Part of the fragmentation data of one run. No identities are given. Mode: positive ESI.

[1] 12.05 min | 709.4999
<mass>90.9770 365.1415 495.2707 551.3345 607.3902 641.5125 642.5190 643.5183 663.4575 687.1384 705.8084 706.1321 706.4863</mass>
<RelativeIntensity>0.05 0.08 0.06 0.07 0.07 1.00 0.51 0.09 0.05 0.06 0.06 0.16 0.10</RelativeIntensity>

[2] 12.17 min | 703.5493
<mass>293.2096 319.2256 321.2416 383.3160 394.2432 411.3495 447.3047 587.4532 615.5050 641.5142 649.4243 690.7976 701.5362 703.5502</mass>
<RelativeIntensity>0.10 0.05 0.07 0.04 0.03 0.03 0.07 0.04 0.04 0.04 0.03 0.03 0.22 1.00</RelativeIntensity>

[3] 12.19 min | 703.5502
<mass>293.2101 319.2191 321.2401 322.2469 365.1399 383.3185 417.2491 447.3099 587.4652 615.5037 690.4634 701.5347 701.8189 703.5518</mass>
<RelativeIntensity>0.08 0.03 0.13 0.03 0.03 0.05 0.02 0.08 0.03 0.05 0.02 0.17 0.02 1.00</RelativeIntensity>

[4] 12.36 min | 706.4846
<mass>321.2393 365.1381 380.2516 409.2673 438.2903 447.3050 467.3201 505.3322 525.3641 617.5214 679.4459 703.5520 704.5505 706.4835</mass>
<RelativeIntensity>0.06 0.04 0.05 0.05 0.05 0.06 0.05 0.09 0.04 0.04 0.04 0.52 0.35 1.00</RelativeIntensity>

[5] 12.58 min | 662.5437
<mass>239.2360 377.2686 383.3167 405.2990 510.5594 551.5066 552.5109 573.4855 591.4964 592.5052 662.5455</mass>
<RelativeIntensity>0.05 0.06 0.45 0.19 0.05 0.17 0.07 0.12 0.16 0.06 1.00</RelativeIntensity>

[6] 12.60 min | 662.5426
<mass>383.3168 384.3126 405.3014 406.3064 411.3501 551.5045 573.4930 591.4967 592.5181 659.5165 662.5389</mass>
<RelativeIntensity>0.45 0.07 0.24 0.07 0.07 0.33 0.13 0.39 0.09 0.15 1.00</RelativeIntensity>

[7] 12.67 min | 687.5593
<mass>383.3114 405.2988 409.3310 431.3149 577.5244 599.5052 617.5096 618.5131 685.4339 687.5550</mass>
<RelativeIntensity>0.11 0.06 0.05 0.08 0.07 0.05 0.42 0.15 0.10 1.00</RelativeIntensity>

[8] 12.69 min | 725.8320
<mass>657.5023 685.4379 725.8331</mass>
<RelativeIntensity>0.05 0.08 1.00</RelativeIntensity>

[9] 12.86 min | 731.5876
<mass>293.2126 319.2222 321.2382 411.3394 475.3469 660.5962 727.9736 728.4685 729.5647 731.5821</mass>
<RelativeIntensity>0.09 0.08 0.10 0.05 0.06 0.06 0.07 0.07 0.46 1.00</RelativeIntensity>

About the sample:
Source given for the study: food metagenome
Acquired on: maXis
Preparation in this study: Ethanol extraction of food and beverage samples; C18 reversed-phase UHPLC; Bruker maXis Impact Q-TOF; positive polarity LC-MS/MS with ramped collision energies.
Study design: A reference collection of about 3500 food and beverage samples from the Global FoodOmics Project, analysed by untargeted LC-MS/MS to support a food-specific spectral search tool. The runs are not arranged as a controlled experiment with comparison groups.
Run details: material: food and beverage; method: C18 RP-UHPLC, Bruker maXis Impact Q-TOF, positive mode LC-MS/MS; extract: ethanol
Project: Global Foodomics dataset 3500
